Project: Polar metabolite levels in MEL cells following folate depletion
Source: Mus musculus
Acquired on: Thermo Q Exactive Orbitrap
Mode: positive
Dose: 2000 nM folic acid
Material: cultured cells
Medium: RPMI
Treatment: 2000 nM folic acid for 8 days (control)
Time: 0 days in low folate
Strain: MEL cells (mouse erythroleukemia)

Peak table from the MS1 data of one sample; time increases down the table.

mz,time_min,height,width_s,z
297.058,3.88,2.1e5,223,-
119.085,3.88,8.2e4,35,-
199.049,3.88,7.1e4,112,-
343.113,3.88,6.4e4,15,-
266.091,3.88,6.4e4,4,-
170.092,3.88,5.8e4,22,-
311.149,3.91,1.2e5,198,-
156.102,3.91,8.8e4,44,-
219.170,3.91,7.0e4,18,-
274.139,3.93,1.5e5,34,-
174.112,3.93,6.0e4,43,-
160.181,3.93,5.6e4,6,-
306.300,3.93,5.4e4,51,-
262.201,3.95,8.2e4,28,-
130.086,3.98,5.5e4,12,-
570.457,4.00,8.3e4,72,-
269.161,4.00,7.2e4,35,-
82.014,4.00,5.5e4,31,-
357.213,4.05,5.6e4,31,-
157.170,4.08,2.0e5,69,-
272.124,4.08,9.3e4,18,-
180.102,4.08,7.6e4,51,-
319.197,4.08,2.0e5,41,-
339.345,4.10,3.7e5,208,1
229.097,4.10,2.7e5,25,-
128.071,4.10,7.8e4,60,-
172.043,4.10,7.4e4,37,-
811.668,4.10,6.8e4,12,-
156.138,4.10,6.6e4,162,-
182.081,4.10,6.0e4,23,-
160.181,4.10,5.4e4,6,-
296.135,4.13,1.1e5,17,-
210.112,4.13,5.8e4,21,-
140.082,4.15,6.3e4,18,-
464.206,4.15,5.3e4,38,-
248.160,4.18,4.5e5,37,1
251.077,4.18,2.4e5,15,-
172.097,4.18,1.3e5,29,-
219.134,4.18,1.1e5,47,-
207.124,4.18,9.2e4,187,-
294.120,4.18,8.0e4,16,-
211.169,4.18,7.1e4,82,-
340.268,4.18,6.1e4,35,-
744.553,4.18,6.0e4,18,-
258.170,4.18,5.6e4,19,-
259.112,4.18,5.7e4,15,-
203.103,4.20,4.2e5,38,-
112.050,4.20,2.3e5,19,-
249.061,4.20,1.8e5,13,-
186.149,4.20,1.2e5,297,-
242.222,4.20,1.0e5,76,-
144.927,4.20,9.0e4,98,-
188.092,4.20,7.9e4,47,-
101.071,4.20,5.4e4,9,-
174.998,4.20,5.3e4,12,-
170.117,4.20,5.2e4,18,-
258.108,4.22,3.8e5,19,-
260.160,4.22,9.3e4,37,-
308.043,4.22,9.1e4,69,-
316.150,4.22,7.5e4,44,-
227.102,4.22,6.3e4,34,-
206.066,4.22,6.1e4,10,-
158.081,4.22,5.8e4,38,-
242.175,4.22,5.6e4,21,-
288.082,4.25,2.3e5,21,-
180.087,4.25,9.8e4,34,-
74.060,4.25,5.7e4,15,-
189.123,4.27,2.2e5,56,-
349.208,4.27,9.0e4,25,-
190.126,4.27,8.0e4,54,-
148.043,4.27,7.9e4,29,-
116.071,4.27,7.1e4,34,-
180.065,4.30,3.3e5,26,-
73.076,4.30,8.0e4,10,-
692.558,4.30,6.7e4,23,-
774.597,4.30,6.3e4,13,-
144.066,4.30,6.0e4,19,-
85.076,4.35,2.1e5,47,-
367.161,4.35,7.0e4,24,-
203.183,4.35,6.0e4,26,-
130.050,4.37,1.3e5,29,-
155.081,4.37,6.7e4,18,-
191.048,4.42,5.2e5,32,-
88.022,4.42,2.7e5,31,-
143.082,4.42,2.3e5,20,-
164.067,4.42,5.8e4,10,-
211.200,4.44,7.2e4,78,-
202.107,4.47,1.9e5,57,-
223.108,4.47,7.5e4,15,-
246.114,4.47,7.2e4,22,-
324.091,4.47,5.7e4,18,-
298.114,4.49,4.1e5,19,-
242.100,4.49,3.0e5,45,-
152.057,4.49,1.8e5,32,-
227.102,4.49,6.3e4,15,-
174.077,4.49,5.8e4,16,-
850.783,4.49,5.3e4,6,-
370.222,4.49,5.2e4,12,-
163.133,4.52,8.3e4,61,-
744.554,4.52,6.2e4,12,-
154.086,4.52,5.5e4,7,-
291.172,4.52,6.6e4,34,-
196.083,4.54,3.9e5,19,-
153.051,4.54,6.4e4,17,-
173.119,4.54,6.3e4,16,-
290.153,4.56,5.1e5,36,1
276.195,4.56,4.8e5,300,-
229.199,4.56,1.9e5,246,-
117.080,4.56,1.1e5,9,-
247.091,4.56,9.8e4,39,-
247.166,4.56,9.7e4,228,-
326.146,4.56,9.1e4,18,-
137.046,4.56,8.0e4,22,-
184.097,4.56,7.9e4,36,-
178.053,4.56,7.7e4,52,-
550.629,4.56,7.1e4,92,-
112.076,4.56,7.1e4,78,-
146.081,4.56,5.8e4,39,-
368.153,4.56,5.3e4,7,-
210.134,4.59,7.9e5,22,1
143.154,4.59,4.2e5,309,-
146.118,4.59,1.9e5,23,-
267.008,4.59,1.7e5,32,-
178.072,4.59,1.5e5,25,-
227.085,4.59,1.0e5,38,-
354.124,4.59,7.8e4,15,-
178.986,4.59,7.6e4,12,-
238.180,4.59,6.7e4,81,-
209.154,4.59,5.3e4,6,-
166.072,4.61,6.0e5,23,-
155.107,4.61,8.5e4,133,-
274.165,4.61,5.5e4,7,-
240.071,4.64,1.8e5,35,-
162.998,4.64,1.8e5,23,-
361.208,4.64,9.8e4,47,-
184.133,4.64,7.6e4,69,-
331.197,4.64,5.8e4,26,-
810.598,4.64,5.3e4,6,-
328.173,4.66,1.1e5,19,-
116.079,4.66,1.0e5,17,-
236.164,4.66,6.7e4,31,-
268.103,4.67,6.9e4,18,-
114.066,4.69,2.3e5,17,-
118.082,4.69,2.1e5,17,-
139.067,4.69,1.9e5,15,-
282.150,4.69,5.2e4,12,-
289.055,4.71,3.4e5,23,-
234.982,4.71,1.9e5,26,-
361.173,4.71,1.5e5,17,-
125.082,4.71,1.1e5,130,-
336.195,4.71,9.2e4,16,1
100.112,4.71,9.1e4,127,-
211.169,4.71,6.6e4,13,-
102.091,4.71,6.0e4,6,-
158.081,4.71,5.9e4,13,-
355.216,4.71,5.8e4,12,-
206.066,4.71,5.6e4,31,-
168.158,4.71,5.4e4,6,-
272.185,4.71,5.2e4,4,-
265.175,4.73,1.3e5,35,-
421.335,4.73,6.0e4,12,-
160.181,4.73,5.2e4,9,-
190.126,4.76,6.4e4,13,-
200.092,4.76,5.9e4,25,-
186.113,4.76,5.9e4,22,-
814.631,4.76,5.5e4,7,-
172.116,4.78,5.3e5,341,-
227.139,4.78,4.9e5,85,-
334.113,4.78,4.2e5,22,1
246.099,4.78,1.9e5,39,-
193.083,4.78,1.7e5,17,-
369.149,4.78,1.5e5,41,-
246.134,4.78,7.5e4,19,-
281.174,4.78,7.1e4,9,-
267.195,4.78,6.9e4,4,-
371.327,4.78,6.9e4,7,-
171.186,4.78,5.7e4,6,-
357.249,4.81,3.0e5,20,1
229.155,4.81,2.0e5,23,-
391.219,4.81,1.3e5,28,-
416.050,4.81,1.0e5,152,-
648.462,4.81,8.1e4,142,-
202.035,4.81,7.9e4,61,-
166.092,4.81,7.5e4,10,-
267.077,4.81,6.6e4,42,-
299.118,4.81,6.5e4,4,-
200.128,4.81,6.4e4,13,-
174.998,4.81,6.0e4,9,-
266.091,4.81,5.6e4,14,-
383.217,4.81,5.5e4,10,-
744.554,4.81,5.3e4,6,-
409.183,4.83,1.6e5,263,-
176.104,4.83,1.6e5,12,-
245.027,4.83,9.2e4,30,-
90.055,4.83,7.5e4,53,-
731.541,4.83,7.5e4,10,-
168.092,4.83,7.2e4,9,-
283.190,4.83,6.8e4,10,-
156.102,4.83,6.0e4,6,-
125.098,4.83,5.3e4,6,-
219.134,4.83,5.2e4,6,-
290.123,4.83,5.2e4,4,-
173.110,4.86,8.5e4,17,-
179.128,4.86,8.0e4,6,-
747.573,4.86,7.1e4,13,-
789.615,4.86,5.9e4,10,-
125.107,4.86,5.4e4,7,-
111.081,4.88,3.1e5,17,-
171.103,4.88,2.0e5,20,-
346.161,4.88,1.4e5,33,-
103.054,4.88,9.8e4,17,-
86.060,4.88,6.6e4,6,-
286.139,4.88,6.6e4,32,-
614.483,4.88,6.5e4,23,-
420.202,4.88,6.2e4,17,-
286.202,4.88,5.3e4,4,-
131.049,4.88,5.3e4,12,-
262.165,4.88,5.2e4,4,-
126.101,4.90,7.3e5,19,-
125.071,4.90,2.5e5,108,-
140.079,4.90,2.1e5,19,-
158.090,4.90,2.0e5,17,-
169.084,4.90,1.6e5,20,-
220.077,4.90,1.5e5,19,-
174.107,4.90,1.1e5,17,-
210.050,4.90,8.3e4,16,-
114.073,4.90,7.8e4,9,-
783.571,4.90,6.6e4,6,-
255.087,4.90,5.9e4,7,-
267.195,4.90,5.8e4,7,-
203.184,4.90,5.6e4,12,-
290.058,4.90,5.3e4,6,-
199.116,4.90,5.2e4,6,-
128.101,4.93,5.8e5,19,-
143.082,4.93,2.9e5,19,-
167.084,4.93,8.2e4,12,-
170.118,4.93,8.2e4,73,-
400.243,4.93,6.0e4,80,-
414.246,4.93,5.7e4,12,-
198.096,4.93,5.7e4,15,-
297.242,4.93,5.2e4,6,-
178.118,4.95,1.6e5,17,-
149.060,4.95,1.4e5,20,-
193.002,4.95,6.9e4,34,-
176.051,4.95,6.9e4,14,-
756.552,4.95,6.8e4,10,-
193.134,4.95,5.5e4,6,-
270.119,4.98,3.8e5,20,1
269.135,4.98,1.9e5,19,-
285.181,4.98,1.2e5,10,-
308.118,4.98,9.3e4,6,-
216.123,4.98,9.3e4,28,-
340.348,4.98,7.0e4,6,-
252.109,4.98,6.8e4,16,-
91.743,4.98,6.8e4,17,-
308.185,4.98,6.7e4,4,-
296.258,4.98,6.3e4,6,-
168.066,4.98,6.2e4,12,-
372.274,4.98,5.7e4,7,-
208.064,5.00,6.6e4,22,-
335.192,5.02,1.5e5,32,-
236.164,5.02,6.3e4,22,-
137.065,5.02,6.1e4,12,-
253.117,5.05,5.8e5,20,-
165.113,5.05,7.8e4,130,-
339.180,5.05,7.7e4,24,-
117.139,5.05,6.4e4,12,-
289.212,5.05,5.6e4,31,-
290.134,5.07,7.7e4,26,-
227.183,5.07,5.2e4,16,-
232.154,5.10,6.9e4,13,-
384.403,5.13,2.3e5,38,-
139.098,5.15,4.2e5,22,-
83.060,5.15,9.7e4,72,-
166.097,5.15,8.8e4,33,-
238.180,5.15,6.1e4,38,-
183.102,5.15,5.4e4,16,-
96.081,5.17,1.6e5,223,-
212.149,5.17,1.0e5,22,-
70.065,5.17,8.3e4,55,-
200.092,5.17,7.2e4,28,-
186.112,5.17,5.3e4,15,-
143.040,5.20,6.9e4,26,-
190.126,5.20,6.4e4,33,-
783.570,5.20,5.3e4,7,-
183.149,5.22,1.5e5,150,-
148.025,5.22,8.4e4,188,-
144.927,5.22,7.8e4,31,-
178.986,5.22,5.8e4,18,-
155.056,5.24,2.0e5,32,-
180.102,5.24,6.6e4,44,-
206.066,5.24,6.0e4,9,-
209.154,5.24,5.2e4,32,-
188.092,5.27,2.1e5,51,-
455.188,5.27,1.6e5,14,1
127.123,5.27,1.2e5,23,-
82.014,5.27,9.2e4,58,-
132.066,5.27,7.9e4,41,-
164.067,5.27,7.3e4,23,-
420.125,5.27,6.3e4,32,-
198.185,5.27,6.1e4,6,-
245.149,5.27,5.2e4,7,-
182.104,5.29,1.7e5,16,-
120.102,5.29,1.1e5,13,-
246.133,5.32,6.4e4,20,-
250.080,5.32,6.0e4,10,-
187.120,5.34,2.6e5,13,-
113.054,5.34,9.9e4,18,-
172.097,5.34,6.5e4,22,-
86.060,5.34,6.4e4,15,-
178.072,5.34,5.8e4,18,-
364.136,5.37,1.1e5,184,-
168.066,5.37,5.6e4,10,-
550.629,5.37,5.3e4,22,-
189.087,5.39,5.9e4,16,-
173.092,5.41,2.1e5,19,-
112.076,5.41,6.2e4,19,-
234.077,5.44,2.9e5,233,-
261.121,5.44,7.6e4,26,-
208.064,5.44,5.9e4,9,-
216.196,5.44,5.6e4,33,-
196.097,5.44,5.3e4,10,-
258.108,5.44,5.3e4,14,-
269.211,5.46,8.2e4,72,-
242.175,5.46,6.9e4,28,-
200.128,5.46,6.0e4,29,-
201.160,5.46,5.5e4,22,-
273.157,5.47,8.8e4,12,-
368.425,5.49,8.5e4,7,-
268.140,5.49,7.7e4,12,-
205.086,5.49,6.6e4,19,-
243.141,5.49,6.4e4,13,-
260.185,5.49,5.3e4,32,-
190.107,5.51,4.8e5,136,-
209.092,5.51,3.3e5,17,-
176.066,5.51,1.9e5,20,-
227.175,5.51,1.2e5,185,-
141.123,5.51,1.0e5,12,-
144.102,5.51,1.0e5,26,-
117.139,5.51,8.4e4,23,-
216.058,5.51,6.8e4,7,-
126.066,5.51,5.6e4,22,-
213.098,5.53,4.7e5,160,-
236.124,5.53,2.2e5,49,-
243.170,5.53,1.8e5,22,-
138.122,5.53,1.3e5,17,-
114.055,5.53,1.0e5,82,-
212.091,5.53,9.0e4,13,-
98.096,5.53,8.4e4,215,-
133.099,5.53,8.3e4,22,-
173.129,5.53,7.7e4,17,-
111.055,5.53,6.8e4,32,-
770.604,5.53,6.6e4,30,-
789.616,5.53,6.3e4,25,-
343.295,5.53,5.8e4,55,-
748.611,5.53,5.8e4,27,-
444.271,5.53,5.7e4,7,-
377.251,5.53,5.4e4,10,-
200.092,5.53,5.3e4,6,-
162.112,5.56,7.2e4,27,-
171.186,5.56,6.8e4,24,-
189.087,5.56,6.0e4,7,-
138.116,5.58,7.1e5,20,-
132.098,5.58,1.7e5,7,-
469.436,5.58,1.4e5,18,-
158.118,5.58,1.2e5,91,-
250.051,5.58,9.5e4,4,-
129.066,5.58,7.0e4,38,-
259.103,5.61,5.1e5,14,1
370.233,5.61,2.4e5,16,-
221.092,5.61,2.4e5,16,-
252.102,5.61,1.3e5,18,-
330.060,5.61,1.2e5,16,-
155.118,5.61,8.3e4,17,-
155.107,5.61,7.8e4,27,-
132.142,5.61,6.7e4,6,-
196.072,5.61,6.7e4,17,-
234.145,5.61,6.3e4,7,-
377.203,5.61,6.3e4,7,-
747.572,5.61,6.2e4,9,-
258.170,5.61,5.8e4,6,-
156.077,5.61,5.8e4,22,-
272.138,5.61,5.7e4,23,-
266.091,5.61,5.5e4,6,-
210.196,5.63,5.5e5,256,-
332.145,5.63,7.8e4,19,-
165.114,5.63,5.9e4,16,-
294.122,5.63,5.6e4,22,-
371.327,5.63,5.2e4,13,-
570.457,5.65,8.3e4,71,-
257.153,5.65,7.4e4,16,-
169.134,5.65,7.4e4,14,-
186.113,5.65,7.1e4,10,-
172.097,5.65,6.2e4,13,-
228.142,5.65,6.2e4,10,-
255.145,5.65,5.3e4,7,-
136.022,5.65,5.2e4,12,-
242.175,5.68,5.9e4,9,-
190.126,5.68,5.5e4,10,-
128.045,5.70,1.1e5,16,-
